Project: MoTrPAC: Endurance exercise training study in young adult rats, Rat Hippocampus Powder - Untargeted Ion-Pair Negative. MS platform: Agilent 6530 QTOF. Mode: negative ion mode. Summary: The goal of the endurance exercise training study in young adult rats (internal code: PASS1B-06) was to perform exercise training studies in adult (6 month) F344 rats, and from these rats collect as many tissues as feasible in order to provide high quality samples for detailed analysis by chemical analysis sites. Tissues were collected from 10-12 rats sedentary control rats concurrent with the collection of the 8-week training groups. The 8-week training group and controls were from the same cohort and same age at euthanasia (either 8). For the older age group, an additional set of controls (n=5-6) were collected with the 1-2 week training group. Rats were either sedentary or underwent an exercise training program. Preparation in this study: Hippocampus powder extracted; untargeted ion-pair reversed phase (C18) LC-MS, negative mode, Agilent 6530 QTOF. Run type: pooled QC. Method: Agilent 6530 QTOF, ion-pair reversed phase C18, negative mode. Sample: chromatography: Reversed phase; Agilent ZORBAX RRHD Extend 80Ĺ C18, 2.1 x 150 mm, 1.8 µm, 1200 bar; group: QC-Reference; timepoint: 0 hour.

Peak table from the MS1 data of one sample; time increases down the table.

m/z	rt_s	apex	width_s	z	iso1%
793.041	514	1.1e3	6	-	-
926.333	514	1.1e3	7	1	71
884.286	514	1.1e3	6	-	-
773.053	514	1.1e3	8	-	-
900.119	514	1.0e3	4	-	-
1084.647	514	1.0e3	4	-	-
463.994	514	1.0e3	5	-	-
731.088	514	1.0e3	7	-	-
956.193	514	9.9e2	4	-	-
888.636	514	9.9e2	4	-	-
589.022	514	9.6e2	6	-	-
526.027	515	3.9e3	8	1	21
1106.127	515	3.3e3	7	1	45
361.074	515	3.2e3	6	-	-
1011.311	515	2.8e3	12	-	-
529.003	515	1.7e3	11	-	-
879.038	515	1.6e3	9	1	34
446.046	515	1.3e3	7	-	-
1182.119	515	1.1e3	8	1	90
608.029	516	2.3e3	9	1	22
611.004	516	1.2e3	9	-	-
1160.136	516	1.1e3	8	-	-
907.040	516	9.9e2	7	-	-
1096.290	517	1.6e3	8	1	43
533.048	517	1.1e3	11	-	-
1012.312	518	1.6e3	10	1	32
619.999	519	1.0e3	11	-	-
685.965	519	1.0e3	23	-	-
668.231	520	9.9e2	7	-	-
480.983	521	9.8e2	17	-	-
217.004	522	1.3e3	7	-	-
505.001	524	1.4e3	11	-	-
472.001	528	9.5e2	8	-	-
587.003	529	1.2e3	21	-	-
469.029	529	1.2e3	19	-	-
777.187	531	1.1e3	5	-	-
755.205	532	2.5e3	6	1	34
425.970	532	9.9e2	11	-	-
381.009	535	1.2e3	14	-	-
161.914	535	1.1e3	29	-	-
124.984	537	1.2e3	5	-	-
141.017	538	1.1e3	23	-	-
328.045	540	1.2e3	4	-	-
950.200	542	1.2e3	8	-	-
753.082	542	1.1e3	12	-	-
844.360	543	2.8e3	9	-	-
671.075	543	2.0e3	9	-	-
847.046	543	1.9e3	10	-	-
672.074	543	1.4e3	9	-	-
846.360	543	1.3e3	6	1	50
984.168	543	1.1e3	5	-	-
980.187	544	3.2e3	10	1	55
802.311	544	1.8e3	8	1	26
756.052	545	2.0e3	12	-	-
733.050	545	1.9e3	8	-	-
961.190	545	1.4e3	8	2	81
950.696	545	1.4e3	6	2	110
939.704	545	1.3e3	5	2	127
978.980	545	1.3e3	6	-	-
983.170	545	1.1e3	8	-	-
740.087	546	3.4e3	11	-	-
667.066	546	2.4e3	10	1	35
762.068	546	2.1e3	12	-	-
1002.172	546	1.7e3	8	-	-
739.024	546	1.2e3	6	-	-
811.146	546	1.1e3	8	-	-
678.095	546	1.0e3	10	-	-
1166.275	547	1.4e3	5	1	55
661.128	547	1.3e3	6	-	-
845.362	547	1.3e3	10	-	-
817.162	548	2.5e3	6	1	64
826.109	548	1.8e3	6	-	-
1188.259	548	1.8e3	6	1	72
841.030	548	1.0e3	12	-	-
576.105	549	3.1e3	6	1	32
598.087	549	1.4e3	5	-	-
741.088	549	1.2e3	10	-	-
117.019	550	1.9e3	4	-	-
716.177	550	1.1e3	5	-	-
1038.020	551	1.0e3	5	-	-
822.179	554	1.8e3	6	-	-
844.163	554	1.4e3	7	-	-
984.995	554	1.0e3	66	-	-
727.103	554	1.0e3	7	1	48
736.096	555	2.7e3	6	1	19
799.090	555	2.4e3	8	1	29
884.133	555	2.0e3	5	-	-
840.172	555	1.8e3	5	-	-
947.129	555	1.8e3	5	-	-
536.069	555	1.6e3	8	-	-
733.119	555	1.6e3	8	-	-
906.050	555	1.4e3	7	-	-
730.077	555	1.4e3	6	-	-
866.141	555	1.4e3	7	-	-
821.071	556	2.6e3	6	1	30
818.092	556	9.8e2	6	-	-
698.117	559	2.3e3	5	-	-
841.963	561	1.8e3	7	-	-
883.238	561	1.2e3	8	-	-
1197.052	562	4.0e3	6	1	41
756.986	562	2.7e3	7	-	-
926.937	562	1.3e3	4	-	-
685.001	562	1.1e3	7	-	-
669.032	563	3.9e3	7	-	-
622.069	563	2.1e3	5	-	-
1191.031	563	1.6e3	4	-	-
901.561	563	1.4e3	4	-	-
609.011	563	1.4e3	6	-	-
1177.198	563	1.3e3	6	-	-
934.087	563	1.2e3	8	-	-
1169.050	563	1.0e3	5	-	-
663.015	564	1.8e3	7	-	-
665.990	564	1.6e3	8	-	-
967.969	564	1.3e3	11	-	-
704.042	565	3.4e3	7	1	28
933.067	565	2.1e3	6	-	-
922.074	565	2.0e3	6	1	38
732.042	565	1.7e3	8	1	38
728.999	565	1.6e3	7	-	-
975.120	565	1.4e3	10	1	48
132.924	565	9.9e2	16	-	-
953.137	565	9.6e2	8	-	-
707.014	566	3.4e3	7	1	25
953.579	566	1.6e3	6	2	101
735.017	566	1.6e3	9	-	-
839.287	566	1.4e3	10	1	64
922.579	566	1.1e3	4	2	69
727.982	566	1.0e3	7	-	-
882.989	567	2.6e3	11	1	39
942.588	567	2.3e3	6	-	-
726.028	567	2.1e3	9	-	-
791.992	567	1.7e3	10	-	-
748.012	567	1.4e3	6	-	-
943.090	567	1.3e3	5	-	-
670.547	567	1.0e3	5	-	-
535.038	568	3.4e3	6	-	-
799.015	568	1.5e3	9	1	49
997.100	568	1.3e3	8	-	-
825.085	568	1.1e3	4	-	-
924.268	569	1.8e3	10	1	55
1052.942	569	1.2e3	12	-	-
112.986	570	1.1e3	13	-	-
422.998	573	1.1e3	9	-	-
610.055	573	9.6e2	5	-	-
673.054	574	1.1e3	5	-	-
649.363	574	9.6e2	5	-	-
161.914	576	1.4e3	7	-	-
141.017	577	1.5e3	7	-	-
771.171	577	1.2e3	6	-	-
326.194	577	1.1e3	18	-	-
749.190	578	2.6e3	6	1	29
381.008	578	1.2e3	15	-	-
507.976	578	9.6e2	10	-	-
662.048	578	1.6e3	6	-	-
876.256	578	9.7e2	7	-	-
1139.118	579	3.0e3	5	1	47
1161.102	579	2.9e3	4	1	42
750.001	579	2.4e3	5	1	28
1117.135	579	1.7e3	5	-	-
834.980	579	1.3e3	8	-	-
832.032	579	9.6e2	5	-	-
788.067	580	1.7e3	6	-	-
736.359	580	1.2e3	6	-	-
810.048	581	1.5e3	6	-	-
590.090	581	1.3e3	9	-	-
402.997	582	1.7e3	6	-	-
160.044	583	1.6e3	4	-	-
59.015	585	3.8e3	10	-	-
137.038	586	3.1e3	6	-	-
369.276	587	2.9e3	8	-	-
764.050	587	2.0e3	7	1	41
827.047	587	1.6e3	7	-	-
862.018	588	3.2e3	6	1	27
620.020	588	2.1e3	5	-	-
959.981	588	1.8e3	4	-	-
375.226	588	1.0e3	7	-	-
96.961	589	3.8e3	6	-	-
883.997	589	1.1e3	5	1	52
1079.933	589	1.1e3	3	-	-
784.067	591	3.6e3	5	-	-
904.015	591	1.2e3	5	-	-
806.047	592	1.6e3	5	-	-
762.085	592	1.5e3	6	-	-
771.075	593	1.2e3	6	-	-
523.990	593	1.1e3	7	-	-
1113.126	594	2.0e3	4	1	35
545.973	594	1.5e3	6	-	-
1091.148	594	1.4e3	5	1	56
1135.107	594	9.8e2	5	-	-
994.981	594	9.7e2	5	-	-
448.005	595	3.8e3	5	1	14
897.015	595	3.1e3	5	-	-
532.982	595	2.2e3	8	1	31
918.995	595	1.6e3	6	1	47
530.007	595	1.5e3	7	-	-
702.937	595	1.4e3	6	-	-
614.983	595	9.7e2	6	-	-
617.957	596	1.5e3	9	-	-
612.009	596	1.0e3	6	-	-
1003.974	596	1.0e3	5	-	-
